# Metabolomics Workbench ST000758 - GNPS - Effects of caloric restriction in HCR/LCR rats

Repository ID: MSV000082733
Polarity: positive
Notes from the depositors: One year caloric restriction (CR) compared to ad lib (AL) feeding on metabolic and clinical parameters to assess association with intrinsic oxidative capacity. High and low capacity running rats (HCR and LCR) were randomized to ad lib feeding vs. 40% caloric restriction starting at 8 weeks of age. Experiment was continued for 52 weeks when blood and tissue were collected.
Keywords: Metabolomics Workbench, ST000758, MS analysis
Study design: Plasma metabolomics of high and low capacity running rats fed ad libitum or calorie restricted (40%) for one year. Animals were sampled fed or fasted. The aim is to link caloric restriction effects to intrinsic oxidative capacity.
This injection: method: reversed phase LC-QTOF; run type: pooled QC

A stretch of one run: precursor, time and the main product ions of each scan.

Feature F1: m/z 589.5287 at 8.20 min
589.5261 / 100
59.0634 / 38
221.1172 / 4
587.6487 / 2

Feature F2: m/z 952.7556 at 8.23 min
952.7531 / 100
575.5007 / 51
899.7104 / 42
917.7214 / 26
661.4775 / 7
637.4796 / 4
935.7295 / 4
819.6468 / 4
601.5193 / 2
643.4716 / 2

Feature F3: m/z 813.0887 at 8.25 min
184.0735 / 100
794.6861 / 100
632.6308 / 43
264.2689 / 33
650.6417 / 28
671.6172 / 24
614.6496 / 21
369.3571 / 17
479.3481 / 10
735.6411 / 10
369.3421 / 9
810.5897 / 8
453.3497 / 8
794.6571 / 8
777.6552 / 8
614.6138 / 7
185.0770 / 6
809.6477 / 5
786.6141 / 5
479.3708 / 5
511.3427 / 4

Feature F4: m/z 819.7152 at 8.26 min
819.7065 / 100
184.0737 / 14
186.0783 / 5
185.0765 / 5
815.6993 / 3
817.0493 / 1
187.0787 / 1
816.7129 / 1
817.1140 / 1
801.6824 / 1
125.0000 / 1
429.2478 / 1
797.6608 / 1

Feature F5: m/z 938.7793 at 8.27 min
391.2841 / 100
548.5012 / 55
475.4127 / 34
419.3544 / 17
149.0225 / 12
531.4734 / 8
279.1575 / 6
408.3109 / 4
903.7014 / 4

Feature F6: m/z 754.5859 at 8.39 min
369.3514 / 100
754.5874 / 82
719.5399 / 37
351.1998 / 7
737.5526 / 6
701.5345 / 4

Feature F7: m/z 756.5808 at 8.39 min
756.5900 / 100
369.3509 / 26
370.3532 / 16
721.5456 / 15
371.3556 / 9
739.5486 / 3
738.5819 / 2
710.5602 / 2
243.2082 / 2
353.1958 / 1
402.3228 / 1
147.1169 / 1
720.5676 / 1
317.2181 / 1
161.1327 / 1
696.5295 / 1
149.1335 / 1

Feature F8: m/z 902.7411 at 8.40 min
902.7372 / 100
867.6999 / 26
815.6981 / 13
611.4630 / 11
573.4851 / 11
849.6935 / 9
575.4957 / 8
885.7120 / 7
589.4822 / 5
587.4666 / 4
613.4830 / 4
631.4847 / 4
745.5938 / 3
629.4816 / 3
630.4691 / 3
491.3684 / 3
585.4480 / 2
529.3821 / 2
577.5145 / 2
184.0751 / 2
489.3579 / 2
767.6171 / 2

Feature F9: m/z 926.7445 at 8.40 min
926.7368 / 100
891.7035 / 24
575.5008 / 19
629.4760 / 19
909.7177 / 9
599.5002 / 7
635.4624 / 5
611.4664 / 4
873.6936 / 4
577.5170 / 4
549.4837 / 3
573.4857 / 3
627.4625 / 3
293.2105 / 2
609.4495 / 2
653.4823 / 2
781.6245 / 2
601.5136 / 2
637.4796 / 1
299.2052 / 1
607.4877 / 1

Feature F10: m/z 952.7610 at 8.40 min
952.7497 / 100
917.7126 / 27
899.7099 / 18
575.5009 / 10
935.7272 / 7
601.5195 / 6
599.5037 / 4
577.5181 / 4
637.4798 / 4
635.4624 / 2
589.4836 / 2
793.5880 / 2
623.4977 / 2
661.4901 / 2
573.4824 / 1
949.6746 / 1
934.7361 / 1
765.5984 / 1

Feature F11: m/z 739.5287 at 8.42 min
739.5300 / 100
370.3546 / 36
369.3513 / 26
722.5715 / 9
606.5521 / 9
59.0634 / 9
371.1823 / 5
703.5690 / 4
440.3432 / 3
161.1316 / 2
737.2511 / 2
438.3253 / 2
371.3594 / 2
437.3248 / 2
336.2245 / 2
465.3639 / 2
335.2203 / 2
704.5670 / 2
317.2055 / 2
703.5459 / 2

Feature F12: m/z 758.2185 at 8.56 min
758.2193 / 100
281.0517 / 25
503.1078 / 23
429.0895 / 17
341.0186 / 12
415.0367 / 10
355.0710 / 10
299.0620 / 6
221.0844 / 6
326.9657 / 3
147.0657 / 3
359.0294 / 2
207.0320 / 2
295.1042 / 2
149.0452 / 2
741.1948 / 1
267.0003 / 1
225.0429 / 1

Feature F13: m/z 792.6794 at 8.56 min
792.6786 / 100
493.3890 / 27
603.5354 / 13
88.1140 / 12
519.4055 / 8
491.3729 / 4
577.5147 / 4
495.4047 / 3
775.6322 / 2

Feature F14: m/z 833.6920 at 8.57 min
833.6901 / 100
798.6688 / 8
184.0738 / 7
815.5703 / 5
605.4767 / 2
369.3578 / 2
603.5432 / 2
59.0625 / 2
727.5577 / 1
604.5359 / 1
576.5005 / 1
561.4457 / 1
830.9749 / 1
831.0319 / 1
186.0723 / 1
588.4613 / 1
798.6985 / 1
88.1140 / 1
185.0711 / 1
798.6403 / 1
661.5034 / 1
241.1990 / 1

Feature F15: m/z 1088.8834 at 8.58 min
698.6053 / 100
369.3513 / 93
663.5699 / 18
295.2269 / 12

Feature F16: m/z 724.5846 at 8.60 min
370.3543 / 100
369.3508 / 63
371.3568 / 60
689.5712 / 29
707.5875 / 12
320.2296 / 7
319.2267 / 5
671.5619 / 5
321.2348 / 4

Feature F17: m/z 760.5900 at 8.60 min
505.1037 / 100
281.0508 / 94
431.0854 / 58
283.0483 / 57
282.0518 / 42
341.0175 / 40
343.0159 / 38
429.0869 / 38
503.1053 / 36
417.0347 / 35
504.1058 / 34
357.0673 / 29
355.0697 / 28
415.0349 / 27
430.0886 / 27
221.0831 / 27
342.0183 / 23
299.0615 / 23
416.0377 / 17
760.5920 / 16
356.0688 / 16
301.0602 / 13

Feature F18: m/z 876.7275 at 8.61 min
876.7202 / 100
603.4573 / 32
631.4865 / 27
605.4743 / 26
549.4847 / 26
577.4451 / 25
859.6923 / 13
293.2112 / 11
841.6831 / 5
859.5297 / 2

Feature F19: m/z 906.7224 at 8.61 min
871.7280 / 100
577.5081 / 41
853.7089 / 39
615.4874 / 38
889.6928 / 27
576.5037 / 26
614.4772 / 22
589.4748 / 19
747.6041 / 17
591.4885 / 15
771.6397 / 11
613.4763 / 11
575.5029 / 10
609.4425 / 8
508.4069 / 8
590.4875 / 8
491.3661 / 8
277.2176 / 8
597.4803 / 7
533.4059 / 6
532.4046 / 6
616.4977 / 6

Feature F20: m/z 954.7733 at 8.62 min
954.7668 / 100
577.5143 / 34
901.7221 / 28
919.7334 / 28
575.4996 / 9
663.4897 / 8
601.5143 / 7
637.4770 / 6
639.4932 / 4
603.5224 / 3
781.6306 / 3
937.7379 / 3
576.5042 / 3
463.3412 / 2
625.5204 / 2
475.3432 / 2
769.6366 / 2
615.4968 / 2
819.6557 / 2
437.3230 / 1

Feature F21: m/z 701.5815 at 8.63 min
369.3517 / 100
370.3532 / 23
333.2068 / 22
371.3572 / 18
372.3595 / 11
666.5848 / 7
383.3666 / 7
684.6268 / 6
315.1958 / 5
683.5390 / 5
161.1335 / 5

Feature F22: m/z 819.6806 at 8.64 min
819.6867 / 100
802.6589 / 17
520.4064 / 16
519.4023 / 12
545.4149 / 9
578.5159 / 5
546.4159 / 5
369.3516 / 5
604.5427 / 5
518.3876 / 4
603.5275 / 3
522.4234 / 3
604.5297 / 3
184.0767 / 3
517.3781 / 3
802.7094 / 2
801.6661 / 2
521.4196 / 2
492.3815 / 2
802.6143 / 2
577.5146 / 2
491.3777 / 2

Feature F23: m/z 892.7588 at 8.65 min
857.7172 / 100
563.5027 / 76
615.4929 / 70
733.5957 / 59
601.5095 / 57
875.7107 / 49
575.4605 / 43
875.6700 / 43
369.3484 / 26
589.4857 / 26
491.3697 / 25
277.2154 / 19
839.7215 / 15
577.5145 / 15
874.6963 / 14
575.4854 / 14
477.3618 / 14
593.4160 / 13
595.4353 / 11
827.6544 / 9
797.6292 / 9
857.7578 / 9

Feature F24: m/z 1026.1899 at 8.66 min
1026.1865 / 100
905.0626 / 29
993.1292 / 24
1009.1585 / 11
817.0012 / 6
742.9675 / 6
816.9763 / 4
221.0841 / 3
683.0114 / 3
831.0589 / 3
594.9323 / 3
475.0044 / 3
341.0142 / 2
728.9290 / 2
668.9545 / 2
608.9801 / 2
831.0343 / 2
728.8969 / 2
991.7568 / 2
460.9584 / 1
415.0407 / 1
728.9652 / 1

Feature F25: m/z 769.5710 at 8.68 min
370.3539 / 100
88.1134 / 85
369.3505 / 84
709.5485 / 69
496.4070 / 14
89.1176 / 11
341.2066 / 11
383.3622 / 10
495.3973 / 9
373.1963 / 8
384.3797 / 7
147.1152 / 6
102.1268 / 6
734.6002 / 5
149.1311 / 4
274.2651 / 4
257.2269 / 4

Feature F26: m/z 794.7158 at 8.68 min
734.5956 / 100
88.1135 / 81
369.3524 / 59
605.5545 / 24
521.4156 / 24
89.1159 / 19
495.4044 / 16
577.5293 / 14
777.6327 / 13
493.3806 / 9
577.5062 / 8
370.3490 / 7
418.3421 / 7
780.6089 / 7
436.3411 / 6
184.0715 / 6
759.6572 / 5
735.6200 / 5
408.2413 / 5
677.5537 / 5
579.5396 / 4

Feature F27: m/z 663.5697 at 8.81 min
663.5664 / 100
369.3502 / 42
645.6344 / 31
645.5576 / 19
549.4722 / 7
262.2528 / 5
295.2281 / 4
551.3207 / 4
491.4628 / 3
287.2775 / 3
495.2730 / 3
263.2550 / 3
381.3486 / 3
280.2668 / 3
607.3882 / 3
277.2181 / 2
563.4819 / 2
367.3364 / 2
161.1328 / 2
175.1485 / 2

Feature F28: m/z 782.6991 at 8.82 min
782.6931 / 100
102.1277 / 23
184.0720 / 9
369.3478 / 4
103.1324 / 2
397.3790 / 2
780.0518 / 2
383.3639 / 2
509.4136 / 2
727.5510 / 2
747.5746 / 1
370.3604 / 1
88.1138 / 1

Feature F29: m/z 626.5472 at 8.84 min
369.3519 / 100
626.5485 / 22
241.1783 / 11
609.5382 / 8
609.5120 / 7
135.1160 / 6

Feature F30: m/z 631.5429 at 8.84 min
369.3497 / 100
631.5483 / 49
293.2114 / 6
263.2014 / 6
161.1357 / 5
243.2085 / 4
367.3419 / 4

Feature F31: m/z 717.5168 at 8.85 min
717.5272 / 100
369.3521 / 12
184.0724 / 5
701.5432 / 5
349.2031 / 4
700.6389 / 4
382.3539 / 3
700.6599 / 3
335.2211 / 3
682.6241 / 2
397.3816 / 2
383.3809 / 2
382.3743 / 2
382.3655 / 2
370.3651 / 2
700.5450 / 2
383.3599 / 2
381.3359 / 2
161.1342 / 2
381.3575 / 2
147.1274 / 1
383.3298 / 1

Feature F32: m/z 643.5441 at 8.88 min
608.5703 / 100
342.3074 / 24
369.3504 / 23
341.3045 / 20
643.5385 / 19
370.3375 / 6
313.2751 / 6

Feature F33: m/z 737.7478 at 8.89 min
737.7459 / 100
88.1137 / 30
384.3707 / 26
383.3669 / 21
632.6315 / 21
59.0631 / 9
650.6451 / 6
702.5833 / 6
370.3540 / 6
369.3487 / 5
264.2685 / 4
614.6252 / 3
720.5750 / 2
650.6186 / 2
702.5174 / 2
189.1613 / 1
147.1192 / 1
301.2176 / 1
735.2578 / 1

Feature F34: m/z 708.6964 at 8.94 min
708.6930 / 100
59.0629 / 12
369.3442 / 4
409.3300 / 4
368.3364 / 3
603.5370 / 3
632.6335 / 3
370.3550 / 2
367.3380 / 2
411.3458 / 2
264.2667 / 1
371.3579 / 1
691.5869 / 1
667.2455 / 1
575.4909 / 1
381.3469 / 1
632.6514 / 1
690.6742 / 1
435.3376 / 1
706.4716 / 1
673.5934 / 1
320.2255 / 1

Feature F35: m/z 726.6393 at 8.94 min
397.3799 / 100
726.6329 / 84
369.3504 / 61
691.5989 / 17
370.3557 / 15
357.2025 / 11
295.2263 / 10
371.3591 / 9
358.2036 / 8
709.6006 / 8
243.2110 / 4
677.5458 / 4
383.3624 / 4
161.1325 / 4
708.6115 / 4

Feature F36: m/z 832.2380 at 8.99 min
832.2352 / 100
355.0696 / 52
281.0514 / 17
503.1066 / 12
429.0880 / 12
221.0843 / 11
415.0362 / 8
341.0177 / 7
577.1245 / 6
299.0616 / 5
815.2100 / 4
266.9982 / 3
295.1019 / 3
400.9844 / 2
829.5616 / 2

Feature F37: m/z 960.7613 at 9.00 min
960.7552 / 100
925.7267 / 49
599.4995 / 22
623.4978 / 8
943.7335 / 7
625.5150 / 6
621.4855 / 4
645.4850 / 3

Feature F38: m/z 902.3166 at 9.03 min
902.3126 / 100
88.1136 / 29
575.4929 / 10
867.7186 / 8
629.4773 / 5
577.5157 / 4
866.7195 / 4
867.6866 / 4
631.4892 / 3
884.6987 / 3
645.4774 / 3
602.5137 / 2
885.7204 / 2
815.6940 / 2
771.6271 / 2
866.7411 / 2
603.4630 / 2
619.4708 / 2
598.4939 / 2
621.4617 / 2
885.6967 / 2
551.5007 / 1

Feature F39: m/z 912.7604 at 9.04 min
877.7238 / 100
912.7549 / 72
575.5021 / 24
895.7236 / 19
621.4837 / 10
615.4883 / 7
573.4856 / 7
601.5120 / 7
614.4825 / 6
597.4857 / 5
577.5097 / 5

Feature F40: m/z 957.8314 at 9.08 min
922.7552 / 100
604.5351 / 50
578.5199 / 50
904.7421 / 31
603.5308 / 29
577.5174 / 28
640.4973 / 23
940.7574 / 23
666.5140 / 19
660.5235 / 18
658.5108 / 17
893.7147 / 16
639.4970 / 13
630.4788 / 12
576.5099 / 12
630.5537 / 12
629.4761 / 11
665.5147 / 10
602.5178 / 9
369.3515 / 9
370.3550 / 9
659.5212 / 9

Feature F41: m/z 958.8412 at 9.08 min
88.1136 / 100
923.7620 / 99
941.7228 / 67
369.3503 / 57
905.7537 / 49
577.5176 / 47
641.5099 / 32
667.5279 / 31
629.5465 / 25
603.5313 / 21
613.4808 / 17
605.5446 / 16
599.4968 / 12
643.5250 / 12
604.5361 / 12
579.5227 / 11
639.4957 / 10
661.4899 / 9
491.3682 / 9
578.5240 / 9
623.5007 / 9
659.5178 / 9

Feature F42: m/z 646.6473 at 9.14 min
646.6446 / 100
370.3549 / 64
369.3501 / 41
264.2682 / 24
368.3373 / 8
628.6393 / 7
277.2148 / 4
367.3386 / 4
282.2794 / 4
147.1174 / 3
278.2198 / 3

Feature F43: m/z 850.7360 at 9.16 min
850.7247 / 100
815.7078 / 62
537.4846 / 17
559.4697 / 15
763.6037 / 15
573.4866 / 13
369.3501 / 11
833.6910 / 7
790.5594 / 6
261.2206 / 5
797.6923 / 5
790.5333 / 4
184.0727 / 3
563.5013 / 3
577.5109 / 3

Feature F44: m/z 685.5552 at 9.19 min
685.5488 / 100
369.3503 / 70
317.2101 / 43
371.3581 / 9
370.3516 / 9
650.5884 / 5
372.3604 / 5
299.1988 / 4
161.1319 / 3
175.1480 / 3
243.2115 / 3

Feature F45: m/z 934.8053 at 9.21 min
934.7953 / 100
917.7208 / 53
575.5026 / 22
899.7654 / 20
605.5466 / 16
615.4940 / 14
661.4776 / 10
617.5115 / 9
775.6357 / 6
637.4789 / 6
589.4812 / 4
643.5234 / 3
881.7429 / 3
577.5156 / 3
601.5132 / 3
277.2159 / 3
599.5009 / 3
491.3714 / 3
369.3518 / 2
535.4344 / 2

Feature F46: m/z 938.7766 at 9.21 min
903.7391 / 100
938.7734 / 63
601.5173 / 28
575.5020 / 15
577.5116 / 10
647.4998 / 10
603.5311 / 10
623.5004 / 8
921.7408 / 6
621.4846 / 6
576.5028 / 5

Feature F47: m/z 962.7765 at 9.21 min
962.7750 / 100
927.7422 / 74
601.5168 / 51
945.7456 / 10
625.5196 / 9
645.4815 / 8
623.5013 / 5
647.5016 / 4
309.2201 / 4
627.5307 / 3

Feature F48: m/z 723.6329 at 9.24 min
723.6340 / 100
369.3512 / 22
370.3531 / 10
59.0634 / 10
287.2737 / 3
688.5711 / 3
578.5216 / 3
423.3492 / 3
233.2254 / 3
215.1784 / 3
247.2475 / 2
161.1341 / 2
257.2285 / 2
189.1649 / 2
147.1161 / 2
217.1967 / 2
175.1420 / 2
371.3491 / 2
259.2411 / 2
219.2063 / 2
273.2536 / 2
313.2877 / 2

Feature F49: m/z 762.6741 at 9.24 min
762.6687 / 100
184.0727 / 16
74.0981 / 10
680.6131 / 10
369.3512 / 5
102.1283 / 4
760.2223 / 1
745.5307 / 1
659.5250 / 1

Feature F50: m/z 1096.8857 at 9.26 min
369.3509 / 100
671.5727 / 51
706.6090 / 35
1096.8859 / 28
391.2816 / 11
367.3346 / 8
303.2313 / 7

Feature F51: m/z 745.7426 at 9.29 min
745.7407 / 100
88.1136 / 80
384.3672 / 7
383.3685 / 5

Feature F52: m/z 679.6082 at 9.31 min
661.6647 / 100
644.6351 / 88
679.6080 / 81
264.2670 / 21
369.3520 / 15
643.6540 / 14
265.2714 / 14
642.6324 / 8
662.5537 / 7
370.3535 / 6
384.3691 / 5
363.3639 / 5
362.3571 / 4

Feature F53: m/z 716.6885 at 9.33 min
716.6912 / 100
369.3515 / 26
59.0635 / 23
699.5622 / 10
381.3524 / 8
383.3662 / 6
370.3510 / 4
317.2094 / 3
699.6039 / 2
287.2715 / 2
319.2295 / 2
189.1619 / 2
681.5825 / 2
247.2380 / 2
135.1154 / 2
331.2215 / 2
699.4784 / 2
243.2075 / 1
147.1145 / 1
681.5178 / 1
259.2470 / 1
627.2584 / 1

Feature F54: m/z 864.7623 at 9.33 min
829.7247 / 100
864.7568 / 87
573.4852 / 50
551.5012 / 37
811.7143 / 11
847.7302 / 11
591.4933 / 11
261.2225 / 10
577.5162 / 6

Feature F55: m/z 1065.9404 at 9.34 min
391.2834 / 100
640.6252 / 89
675.6652 / 26
1065.9547 / 17
599.4993 / 14
401.1918 / 13
149.0215 / 11
577.5209 / 11
573.4844 / 9
279.1584 / 6
360.3529 / 6
1048.8666 / 5
408.3119 / 5
1012.8458 / 4
1005.7662 / 4

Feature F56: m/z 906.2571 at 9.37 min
906.2549 / 100
429.0887 / 55
355.0703 / 40
341.0187 / 15
281.0518 / 13
221.0850 / 12
503.1073 / 8
889.2310 / 6
295.1038 / 6
415.0378 / 5
359.0280 / 4
299.0625 / 4
651.1434 / 3
489.0554 / 3
903.3417 / 3
577.1247 / 3
400.9845 / 3
369.1228 / 3
207.0325 / 3
266.9998 / 2

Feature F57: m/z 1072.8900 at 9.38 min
369.3509 / 100
1072.8795 / 64
647.5727 / 56
367.3356 / 46
682.6112 / 23
391.2838 / 15
664.5713 / 7
665.5775 / 6
279.2327 / 5
370.3534 / 4

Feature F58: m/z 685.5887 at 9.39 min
685.5825 / 100
383.3678 / 83
650.5934 / 13
370.3540 / 8
369.3510 / 8
303.2316 / 7
371.3612 / 6
317.2090 / 5
381.3524 / 5
372.3669 / 4

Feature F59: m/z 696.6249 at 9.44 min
383.3666 / 100
381.3515 / 27
661.5875 / 25
696.6157 / 11

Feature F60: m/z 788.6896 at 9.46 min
788.6845 / 100
102.1288 / 22
491.4111 / 4
575.4968 / 3
601.5161 / 3
184.0733 / 3
515.4099 / 2
771.6428 / 1
489.4030 / 1
